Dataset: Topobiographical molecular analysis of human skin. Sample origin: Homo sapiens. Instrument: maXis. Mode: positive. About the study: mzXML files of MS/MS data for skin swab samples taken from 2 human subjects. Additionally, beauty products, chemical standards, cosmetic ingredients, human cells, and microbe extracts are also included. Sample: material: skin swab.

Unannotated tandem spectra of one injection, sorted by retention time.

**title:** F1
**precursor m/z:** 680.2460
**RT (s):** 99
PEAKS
652.040,512
621.093,561
517.138,536
463.219,561
427.157,536
397.151,512
366.136,2390
365.134,10000
339.110,781
338.105,2219
337.104,4463
335.807,610
298.841,536
257.140,585

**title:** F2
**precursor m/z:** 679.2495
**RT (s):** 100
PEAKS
586.045,535
580.659,535
527.671,512
501.991,581
483.509,581
368.167,767
366.138,2047
365.136,10000
338.103,1744
337.102,5767
301.072,512
290.941,488
243.095,651
163.074,767

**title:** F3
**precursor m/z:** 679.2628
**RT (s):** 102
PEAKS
567.573,408
565.122,309
564.683,380
544.634,408
481.030,338
391.104,323
367.141,745
366.140,2827
365.135,10000
338.109,942
337.104,5244
270.070,352
247.080,309

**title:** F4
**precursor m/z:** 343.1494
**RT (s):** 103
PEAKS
283.154,602
270.126,602
267.057,786
233.078,654
212.063,681
207.144,576
186.079,707
167.106,550
165.064,550
164.078,1963
163.074,10000
138.030,576
105.070,576
105.033,4844

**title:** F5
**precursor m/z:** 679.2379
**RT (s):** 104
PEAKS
590.840,432
503.052,518
491.529,605
443.146,605
379.061,540
366.141,2030
365.135,10000
344.197,432
339.102,453
338.105,1771
337.102,6719
271.071,475
240.965,540
235.094,453

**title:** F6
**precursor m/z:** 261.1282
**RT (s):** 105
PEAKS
261.129,10000
259.102,646
245.063,1047
243.134,601
240.074,579
225.023,601
206.053,557
170.057,623
166.963,623
155.065,579
151.075,891
143.105,847
113.056,1381
105.035,535

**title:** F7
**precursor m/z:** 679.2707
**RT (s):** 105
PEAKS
675.969,388
615.428,374
516.591,388
367.146,489
366.138,2546
365.135,10000
341.981,360
339.110,461
338.106,1022
337.104,4460
335.169,316
273.157,360
229.031,417
164.072,331

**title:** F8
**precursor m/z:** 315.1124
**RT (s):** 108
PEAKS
274.124,654
271.113,759
271.090,707
250.989,602
185.088,628
180.027,602
152.052,576
151.068,654
150.062,2120
149.059,10000
125.132,681
110.061,654
106.036,942
105.032,3481

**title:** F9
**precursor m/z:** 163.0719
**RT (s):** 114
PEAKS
163.074,10000
161.089,448
160.972,490
155.980,597
145.083,746
145.052,597
139.980,917
137.978,448
132.007,490
128.045,490
125.050,661
123.080,1407
106.038,853
105.032,3113

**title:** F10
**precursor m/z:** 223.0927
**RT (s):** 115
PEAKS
223.093,10000
221.075,741
209.066,482
205.078,704
177.124,500
166.121,574
159.985,426
159.965,593
158.062,482
141.958,463
139.045,630
137.102,426
129.088,426
113.967,463

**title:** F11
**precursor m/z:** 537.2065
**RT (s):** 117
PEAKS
365.133,1074
339.107,574
338.149,444
338.106,1777
337.218,444
337.103,10000
303.083,648
300.104,463
237.034,426
225.108,722
223.092,518
175.032,463
165.052,444
131.013,518

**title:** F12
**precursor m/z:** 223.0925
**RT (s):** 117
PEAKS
223.093,10000
221.078,497
207.139,586
207.100,612
193.082,344
177.956,382
171.101,370
171.043,331
161.104,331
141.085,344
140.053,331
139.029,319
135.072,319
100.950,344

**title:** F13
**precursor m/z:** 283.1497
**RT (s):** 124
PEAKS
283.150,10000
281.145,997
271.120,684
245.065,712
244.064,798
242.077,741
238.995,741
235.045,712
230.903,2023
195.181,798
190.065,912
163.075,1653
159.141,684
103.078,741

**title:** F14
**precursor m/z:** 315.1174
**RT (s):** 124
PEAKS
299.088,601
284.107,731
257.012,574
231.057,809
183.101,652
181.048,679
171.087,574
151.050,601
150.062,1802
149.059,10000
135.007,601
123.042,652
106.037,652
105.032,4700

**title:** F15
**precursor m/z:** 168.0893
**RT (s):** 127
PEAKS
168.089,7344
151.115,865
150.120,2068
149.116,10000
133.046,591
132.107,823
132.062,591
131.106,2742
123.044,823
121.045,548
117.091,2742
112.048,675
109.062,970
107.085,570

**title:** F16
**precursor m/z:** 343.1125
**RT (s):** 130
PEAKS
343.112,1321
325.088,610
284.289,589
283.040,589
193.084,589
193.049,691
185.079,1708
181.046,1118
164.078,1951
163.074,10000
125.059,589
110.033,935
106.036,691
105.033,4634

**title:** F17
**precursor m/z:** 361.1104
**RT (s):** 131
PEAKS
343.100,2737
291.036,1368
247.033,1064
199.063,1940
185.077,1825
183.055,1141
182.054,1825
181.048,10000
164.080,2281
163.075,9468
155.072,989
153.056,1293
108.019,950
105.033,4182

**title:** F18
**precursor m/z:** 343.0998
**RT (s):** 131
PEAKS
341.182,697
333.192,751
281.053,590
258.094,697
199.060,670
185.081,885
181.044,1072
164.077,2573
163.075,10000
157.086,617
125.057,1153
118.069,778
110.036,563
105.033,4639

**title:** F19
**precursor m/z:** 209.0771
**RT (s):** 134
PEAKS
209.078,10000
207.102,343
201.052,357
180.073,330
169.125,659
162.099,371
153.049,536
149.058,1099
143.130,371
137.055,330
128.058,357
105.034,783
99.046,343
95.050,618

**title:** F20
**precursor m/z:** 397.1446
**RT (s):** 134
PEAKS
395.126,781
351.126,548
345.130,781
343.173,506
333.128,696
290.185,506
279.346,506
266.115,506
210.080,2257
209.078,10000
167.070,3735
139.085,548
123.046,527
94.043,527

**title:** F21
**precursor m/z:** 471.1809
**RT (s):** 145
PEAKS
471.181,10000
469.163,450
377.143,370
321.131,569
310.676,344
283.150,741
261.107,397
243.083,1442
219.055,529
192.076,529
167.068,555
167.033,490
132.103,344
91.057,384

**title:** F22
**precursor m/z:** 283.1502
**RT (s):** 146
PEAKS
283.150,10000
281.136,1984
281.101,595
267.122,338
266.145,385
265.138,1213
249.146,479
247.130,420
245.227,374
221.117,432
209.114,338
179.106,513
155.005,455
97.063,467

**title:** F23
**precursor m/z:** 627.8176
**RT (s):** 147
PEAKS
627.820,10000
480.222,1505
461.260,922
369.182,899
367.202,1191
366.143,989
365.139,2314
338.103,809
284.156,944
283.151,7261
253.095,1213
221.081,787
187.105,742
110.073,966

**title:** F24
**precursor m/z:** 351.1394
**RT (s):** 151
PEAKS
351.141,10000
321.128,600
287.115,538
253.137,538
229.061,497
215.035,497
193.064,849
184.105,538
184.055,559
173.044,538
171.106,600
163.068,600
151.095,497
120.080,559

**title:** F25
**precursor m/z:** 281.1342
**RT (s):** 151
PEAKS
281.135,10000
266.144,1078
265.142,5044
264.105,1250
261.109,991
248.141,991
225.027,1035
197.016,991
193.057,1207
182.065,1078
153.061,991
145.097,948
135.116,948
131.051,1337

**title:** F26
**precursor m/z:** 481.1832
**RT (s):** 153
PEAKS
463.174,1191
327.116,1114
316.124,1114
315.122,8340
297.110,2771
285.112,2410
283.153,1295
281.136,1295
271.096,1140
265.084,1840
222.066,1969
138.064,1270
137.059,10000
107.050,1891

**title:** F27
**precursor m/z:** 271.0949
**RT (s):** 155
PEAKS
269.133,7502
251.090,6753
240.999,6753
225.118,6753
222.060,10000
215.110,9004
211.132,6753
211.074,8757
209.111,9506
193.129,8757
191.147,7251
187.095,9251
165.087,7251
161.053,6753

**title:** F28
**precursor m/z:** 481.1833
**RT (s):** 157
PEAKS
383.109,1289
315.120,6016
309.108,1604
297.112,1519
285.115,1805
271.091,1232
265.093,1232
194.070,1748
178.075,1633
167.070,1232
161.064,1519
151.078,1289
137.060,10000
122.037,1318

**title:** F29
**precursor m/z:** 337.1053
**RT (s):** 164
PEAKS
337.104,10000
326.131,337
320.113,299
291.073,324
283.093,312
265.137,312
251.062,287
213.089,324
205.064,287
149.061,287
147.072,312
146.088,337
145.092,349
122.100,324

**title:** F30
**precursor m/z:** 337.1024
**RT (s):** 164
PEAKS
337.104,10000
335.150,959
316.071,490
303.194,533
280.164,490
255.034,512
239.948,533
234.111,682
221.110,533
217.075,555
213.113,490
155.104,746
151.117,512
121.063,512

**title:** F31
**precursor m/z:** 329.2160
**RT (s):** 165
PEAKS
329.216,10000
327.172,503
294.201,705
294.180,554
287.041,570
273.108,554
249.056,604
241.076,503
217.154,520
175.117,755
149.060,3708
137.058,621
119.048,520
105.033,1544

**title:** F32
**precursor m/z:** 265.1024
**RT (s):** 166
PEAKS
265.104,10000
249.117,1633
215.021,1237
207.064,8859
185.129,1336
181.085,1287
175.039,2029
166.041,1336
163.164,1237
137.097,1336
121.029,1287
109.100,1188
98.101,1188
77.026,1287

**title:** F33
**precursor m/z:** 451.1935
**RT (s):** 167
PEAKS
421.186,3787
348.151,1827
347.148,10000
346.134,966
329.134,2141
257.083,940
239.117,1175
209.112,940
205.082,914
193.085,1593
191.075,940
167.071,1541
155.070,1566
147.041,940

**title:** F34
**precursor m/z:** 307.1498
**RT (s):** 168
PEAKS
307.150,10000
305.143,1052
301.141,709
291.110,929
288.113,587
286.075,611
266.154,685
251.126,611
181.050,587
147.992,587
142.079,636
133.063,636
127.077,562
121.100,587

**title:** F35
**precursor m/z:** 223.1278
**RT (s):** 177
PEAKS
223.131,10000
219.092,759
214.116,975
207.131,867
185.111,813
180.051,677
171.083,704
163.132,1084
161.058,677
160.086,732
142.024,677
139.076,732
130.005,651
107.072,1815

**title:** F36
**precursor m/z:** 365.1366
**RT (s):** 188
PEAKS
365.135,10000
363.174,601
363.145,512
348.144,412
347.180,278
329.148,457
309.175,289
291.124,334
279.053,278
245.050,323
219.074,278
167.075,367
149.131,278
115.055,345

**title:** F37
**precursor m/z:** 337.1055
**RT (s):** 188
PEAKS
337.104,10000
335.178,1802
307.122,518
304.192,497
277.094,807
241.144,518
197.116,518
185.119,559
168.071,538
143.107,580
131.038,476
127.113,538
123.081,787
109.069,497

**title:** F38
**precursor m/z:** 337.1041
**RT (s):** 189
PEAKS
337.104,10000
335.180,2360
335.150,596
303.153,385
297.077,280
292.160,280
259.092,409
244.116,292
237.068,280
230.098,280
229.107,292
223.120,316
189.091,292
128.067,339

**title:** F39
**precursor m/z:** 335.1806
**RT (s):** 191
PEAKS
335.181,10000
320.198,1074
281.172,1116
267.206,992
267.087,1033
185.110,950
167.073,1074
163.103,1033
163.030,950
153.078,1033
150.067,1818
149.060,3057
120.091,1074
103.096,1033

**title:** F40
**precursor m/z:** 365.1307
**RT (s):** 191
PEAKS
365.136,10000
363.175,709
327.159,468
295.133,482
243.093,522
205.129,549
177.086,495
165.085,442
163.075,1807
151.077,415
138.062,442
137.058,1393
133.063,602
122.033,495

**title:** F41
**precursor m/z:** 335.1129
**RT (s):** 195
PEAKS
320.113,3521
317.151,2321
302.914,2080
299.212,2240
289.150,2080
267.067,2000
237.097,2159
230.070,10000
195.103,2000
167.066,2000
149.059,5679
119.087,2240
106.036,1920
105.032,3359

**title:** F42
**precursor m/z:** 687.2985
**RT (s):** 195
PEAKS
499.189,1049
477.208,1049
316.162,2122
315.160,4390
298.151,1390
297.147,10000
280.140,1195
279.137,5830
261.126,1049
237.092,1097
223.074,1951
211.095,5122
149.059,4658
105.032,2610

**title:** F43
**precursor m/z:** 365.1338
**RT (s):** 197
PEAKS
365.135,10000
363.174,557
327.213,265
309.204,317
252.137,377
249.149,240
209.077,231
200.103,240
193.120,325
191.078,257
163.110,257
163.080,240
159.089,231
114.041,223

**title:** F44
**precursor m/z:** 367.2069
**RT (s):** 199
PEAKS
367.207,6899
365.191,2732
365.136,10000
349.204,543
331.193,479
309.165,1230
291.157,623
252.133,639
251.126,3643
243.094,687
223.126,527
223.095,607
195.097,495
105.066,591

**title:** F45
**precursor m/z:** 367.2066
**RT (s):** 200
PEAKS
367.207,6670
365.189,1891
365.135,10000
349.197,681
345.124,454
331.188,439
309.166,1285
291.165,499
265.148,484
252.126,1180
251.124,3965
245.131,424
243.102,726
147.077,499

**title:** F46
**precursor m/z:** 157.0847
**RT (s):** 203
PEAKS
157.085,1070
155.106,590
141.960,480
139.996,480
119.087,873
118.096,590
117.090,10000
115.075,524
111.080,480
101.022,1747
99.081,524
97.063,524
93.071,568
91.055,1179

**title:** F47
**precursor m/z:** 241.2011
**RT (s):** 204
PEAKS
241.202,10000
225.149,2020
222.076,925
218.095,1301
199.098,1438
173.049,822
163.073,3391
161.134,822
142.131,1027
141.974,822
131.007,856
125.061,925
123.114,1335
105.032,1130

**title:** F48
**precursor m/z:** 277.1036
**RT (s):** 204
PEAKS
277.101,10000
275.131,622
262.135,760
261.143,737
249.125,645
241.179,829
219.077,760
215.017,645
199.100,714
175.023,668
149.024,1337
143.090,692
125.068,668
111.046,622

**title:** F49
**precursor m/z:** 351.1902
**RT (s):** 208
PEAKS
349.196,10000
349.164,4228
291.121,3095
236.095,2682
225.110,6598
196.143,2578
196.102,2475
194.088,2785
183.060,2991
181.133,3609
179.060,2475
171.062,4125
154.123,4228
116.060,2888

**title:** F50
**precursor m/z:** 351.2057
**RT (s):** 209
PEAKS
349.199,10000
349.159,8657
253.105,10000
243.090,6122
225.111,7017
221.080,7017
203.092,4029
181.133,8209
171.064,6122
170.057,8511
154.121,6866
139.039,4628
135.118,4180
111.046,4328

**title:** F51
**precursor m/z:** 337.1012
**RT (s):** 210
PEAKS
337.103,10000
335.181,1512
335.138,550
283.167,309
265.107,286
256.061,286
244.083,275
221.148,275
199.112,389
192.091,275
167.104,298
163.149,286
111.113,286
105.068,470

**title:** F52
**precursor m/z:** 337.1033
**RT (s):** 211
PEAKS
337.103,10000
335.184,2272
321.166,444
314.010,405
263.065,339
233.126,313
219.078,392
213.075,326
201.074,392
192.085,366
189.078,326
163.080,313
129.070,379
111.986,366

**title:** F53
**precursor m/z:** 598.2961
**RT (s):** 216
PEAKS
598.296,10000
568.203,685
413.913,602
339.125,643
281.173,726
256.115,872
245.025,581
204.102,560
184.072,7139
166.057,706
157.099,623
149.058,623
125.001,1619
117.069,540

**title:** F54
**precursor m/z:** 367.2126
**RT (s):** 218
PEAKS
367.208,944
365.242,750
365.191,2278
365.136,10000
365.076,417
357.101,417
243.100,611
187.074,375
183.101,722
174.141,375
163.111,375
157.101,375
119.093,472
99.046,444

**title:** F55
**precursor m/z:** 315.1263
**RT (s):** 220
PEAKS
297.148,759
279.135,759
263.162,690
261.180,644
257.105,644
204.105,598
161.081,598
151.119,575
150.059,942
149.059,10000
121.025,1035
109.065,690
107.048,2023
105.033,2092

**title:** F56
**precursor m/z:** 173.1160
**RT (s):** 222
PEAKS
156.107,1036
155.106,10000
137.094,1479
137.048,858
136.990,740
132.002,710
127.113,1183
123.044,887
119.083,1006
116.977,710
113.056,828
109.101,1864
100.051,917
95.085,1154

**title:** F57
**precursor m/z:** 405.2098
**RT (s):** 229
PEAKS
388.206,1553
387.201,10000
385.222,1212
369.192,2878
282.101,1023
272.087,1023
243.122,3484
231.122,4204
227.124,2615
213.111,7803
175.147,1515
163.073,2954
157.087,1288
123.081,1704

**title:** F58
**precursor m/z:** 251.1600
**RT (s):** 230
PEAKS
251.161,10000
249.146,1489
246.062,815
233.146,590
231.142,590
202.077,646
175.108,562
163.075,731
162.099,618
161.010,590
137.096,646
131.047,562
119.083,590
105.030,618

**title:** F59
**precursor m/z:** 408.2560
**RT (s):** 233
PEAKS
391.218,1119
384.074,1083
374.226,2202
373.223,10000
355.210,2888
246.143,1553
245.135,2744
231.122,1227
217.143,1481
213.112,1516
203.134,1263
171.099,1191
155.084,975
131.083,1011

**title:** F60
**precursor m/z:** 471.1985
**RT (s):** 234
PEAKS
310.151,1661
309.147,10000
277.122,441
261.108,2111
236.088,406
235.077,536
233.078,1315
179.080,398
162.065,536
137.059,502
131.048,363
129.068,484
119.049,398
107.045,355

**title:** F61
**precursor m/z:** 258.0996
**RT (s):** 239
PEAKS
258.102,2913
240.131,1321
239.128,3926
164.078,1958
163.075,10000
106.036,350
105.033,6021

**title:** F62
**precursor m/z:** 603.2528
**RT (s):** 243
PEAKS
567.321,659
515.197,555
442.054,503
386.106,520
367.142,988
367.103,624
366.139,3467
365.136,10000
292.071,537
262.108,832
261.109,4749
197.013,624
193.123,832
105.030,710

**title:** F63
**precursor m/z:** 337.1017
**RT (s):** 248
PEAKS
337.103,10000
335.177,816
284.190,469
275.161,382
219.039,382
201.128,417
193.120,469
173.093,399
171.106,451
167.116,399
128.058,382
125.061,417
121.065,434
99.081,382

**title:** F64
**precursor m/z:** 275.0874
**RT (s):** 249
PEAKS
275.087,10000
255.107,741
245.199,714
245.084,688
228.995,688
223.086,662
221.095,767
201.046,635
181.085,688
149.095,582
149.054,609
139.073,635
129.066,635
99.989,662

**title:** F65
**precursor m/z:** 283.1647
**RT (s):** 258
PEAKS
267.154,416
265.137,639
221.151,698
200.112,371
190.167,386
189.127,1338
148.083,535
145.111,490
133.062,505
121.064,550
114.094,431
108.051,1174
107.087,357
107.049,10000

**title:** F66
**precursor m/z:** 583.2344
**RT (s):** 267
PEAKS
583.238,10000
581.361,2534
581.227,1182
551.284,878
525.193,912
395.150,912
370.214,946
268.120,912
267.154,1047
249.144,1317
208.055,878
190.120,912
143.083,1757
102.063,946

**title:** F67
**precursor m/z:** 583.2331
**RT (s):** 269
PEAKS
583.237,10000
581.374,1210
581.232,1210
580.352,2742
580.002,1290
449.261,1976
403.166,1089
337.096,1089
325.220,1049
267.154,1492
215.140,1169
157.100,1008
121.100,1693
115.052,1896

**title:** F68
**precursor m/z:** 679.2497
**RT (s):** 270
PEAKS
456.517,670
372.225,786
367.137,924
366.138,2910
365.134,10000
338.111,1016
337.105,5518
335.213,993
315.128,646
219.140,739
219.110,901
139.069,808
126.021,646
111.075,831

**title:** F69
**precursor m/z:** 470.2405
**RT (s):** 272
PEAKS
470.240,10000
453.281,2973
385.166,2251
352.240,2432
261.106,7209
237.117,2251
233.080,4325
223.089,2432
190.090,2251
183.103,2162
157.086,2251
147.081,2523
125.101,2432
107.078,2162

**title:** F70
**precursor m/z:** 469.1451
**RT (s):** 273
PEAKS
469.146,10000
467.256,511
454.251,188
435.263,172
425.189,183
280.090,151
273.107,145
263.165,177
261.109,511
247.161,220
245.140,167
233.075,220
143.000,156
141.087,237

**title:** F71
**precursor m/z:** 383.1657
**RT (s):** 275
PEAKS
383.166,10000
381.219,1569
381.185,1647
323.145,1686
301.172,980
287.168,980
269.074,1020
223.093,1216
167.073,902
157.106,902
154.098,941
141.028,902
121.107,1098
109.066,1569

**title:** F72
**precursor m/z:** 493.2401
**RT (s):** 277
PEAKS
493.240,10000
491.251,1071
490.246,731
443.272,914
437.335,652
389.745,731
337.102,652
337.039,809
328.678,836
305.056,809
193.120,731
133.104,1227
121.063,705
109.067,705

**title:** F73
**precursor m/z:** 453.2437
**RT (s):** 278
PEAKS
453.248,10000
451.260,2261
451.191,1265
450.247,1035
437.249,1609
415.270,1456
317.213,1188
261.113,1763
259.127,1035
249.144,1226
245.139,1302
227.125,2566
184.075,1073
175.110,1073

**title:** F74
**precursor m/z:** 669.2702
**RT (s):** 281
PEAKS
669.272,10000
667.328,1302
666.359,1111
644.482,1226
387.170,1111
365.136,1840
354.188,1149
353.197,1840
337.201,1226
183.116,1073
143.086,1073
141.070,1302
105.069,1073
95.050,1188

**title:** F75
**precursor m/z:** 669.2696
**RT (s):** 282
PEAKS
669.272,10000
667.341,1119
651.375,783
609.256,1074
528.256,760
486.078,649
429.183,783
377.231,806
369.164,806
345.878,671
323.185,716
169.101,1141
125.094,716
119.087,671

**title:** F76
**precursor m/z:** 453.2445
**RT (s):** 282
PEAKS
453.244,10000
437.254,1223
435.322,959
421.287,935
417.261,576
306.067,576
227.124,1103
209.118,1390
175.084,600
165.092,623
161.126,648
149.057,600
141.113,743
92.054,600

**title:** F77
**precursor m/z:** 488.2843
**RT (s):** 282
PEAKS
485.294,1284
454.252,1946
453.249,9375
337.174,1089
283.152,2373
261.110,1168
245.138,4048
228.126,1284
227.127,10000
209.117,2725
189.121,1245
185.112,1089
93.068,1089
91.053,1089

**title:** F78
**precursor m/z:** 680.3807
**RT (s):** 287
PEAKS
678.362,978
677.394,630
540.304,630
415.237,717
367.160,1108
367.133,761
366.139,1674
365.135,10000
338.109,1609
337.203,717
337.103,6523
329.183,609
315.929,717
203.104,739

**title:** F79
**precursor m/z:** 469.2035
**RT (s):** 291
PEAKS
469.203,10000
410.182,923
409.177,1147
323.197,598
313.168,997
284.201,598
267.154,673
261.104,1396
218.093,573
209.143,748
205.129,623
185.117,623
147.118,573
119.081,573

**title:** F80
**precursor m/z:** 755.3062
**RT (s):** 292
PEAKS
755.306,10000
753.370,1525
751.440,1067
645.037,1067
560.288,854
473.026,854
426.264,823
365.136,975
247.149,823
227.130,1067
195.118,1250
168.089,1006
160.118,823
133.104,823

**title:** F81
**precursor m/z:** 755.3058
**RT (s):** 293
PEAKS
755.309,10000
515.233,1057
511.947,1091
455.208,1232
411.232,1584
209.124,1021
203.115,1021
195.116,1725
193.098,1127
187.106,1162
173.096,1091
172.122,1057
155.085,1691
133.111,1162

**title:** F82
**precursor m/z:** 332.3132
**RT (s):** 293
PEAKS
332.315,4360
297.207,517
279.230,1095
270.276,496
243.075,496
209.113,640
183.065,640
171.105,537
151.117,517
150.062,785
149.136,579
149.059,10000
121.063,475
105.033,3245

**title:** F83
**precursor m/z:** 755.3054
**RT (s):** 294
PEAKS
755.312,10000
751.356,722
630.353,701
614.276,913
572.671,637
542.284,658
482.500,616
481.295,701
416.254,870
365.136,701
253.161,1210
195.117,1061
167.088,1083
117.067,849

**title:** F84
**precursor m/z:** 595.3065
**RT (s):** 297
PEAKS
595.310,10000
593.323,1562
574.372,575
559.365,539
557.322,610
547.296,521
403.228,485
337.103,880
287.081,503
283.147,610
279.152,1221
257.137,557
209.077,629
146.988,467

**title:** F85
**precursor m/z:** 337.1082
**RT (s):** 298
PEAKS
337.104,10000
335.215,1104
317.193,315
301.062,315
243.103,328
237.107,328
236.096,421
231.173,381
206.090,328
181.011,302
150.063,315
141.019,315
125.095,302
119.087,434

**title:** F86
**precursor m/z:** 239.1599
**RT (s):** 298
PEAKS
239.161,9341
230.122,636
221.154,611
208.118,585
173.021,611
166.085,687
164.080,814
163.075,10000
149.100,840
149.066,585
137.020,662
132.973,662
109.063,636
105.032,3333

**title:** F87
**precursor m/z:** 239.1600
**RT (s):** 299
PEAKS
239.160,8315
237.184,1237
195.098,658
194.116,816
179.138,737
164.077,1263
163.075,10000
139.111,658
135.077,737
123.045,710
121.067,684
117.094,1053
106.036,1184
105.033,7212

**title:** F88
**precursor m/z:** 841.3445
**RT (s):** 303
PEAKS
841.347,10000
839.431,877
750.005,687
748.732,1066
421.198,735
255.178,1042
221.131,735
211.125,782
204.091,972
201.126,1114
190.115,735
181.101,758
169.098,806
129.070,782

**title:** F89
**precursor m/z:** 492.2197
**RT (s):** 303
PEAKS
475.197,2340
342.108,1812
341.100,5322
251.117,1245
211.095,1510
207.068,1359
193.083,5171
171.101,2037
163.072,1547
150.062,1434
149.058,10000
149.020,1434
117.090,4302
105.032,3887

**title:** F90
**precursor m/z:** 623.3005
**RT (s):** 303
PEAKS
623.302,10000
621.372,876
620.365,833
585.324,748
435.199,620
337.227,726
337.103,833
227.133,620
209.079,662
143.071,641
133.104,620
129.070,598
125.093,897
106.075,684

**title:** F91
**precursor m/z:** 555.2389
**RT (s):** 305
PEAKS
555.239,10000
553.301,930
539.322,704
521.330,804
505.339,880
496.216,704
161.096,905
151.043,678
145.098,1658
135.082,704
131.087,1005
121.065,678
117.072,829
107.087,704
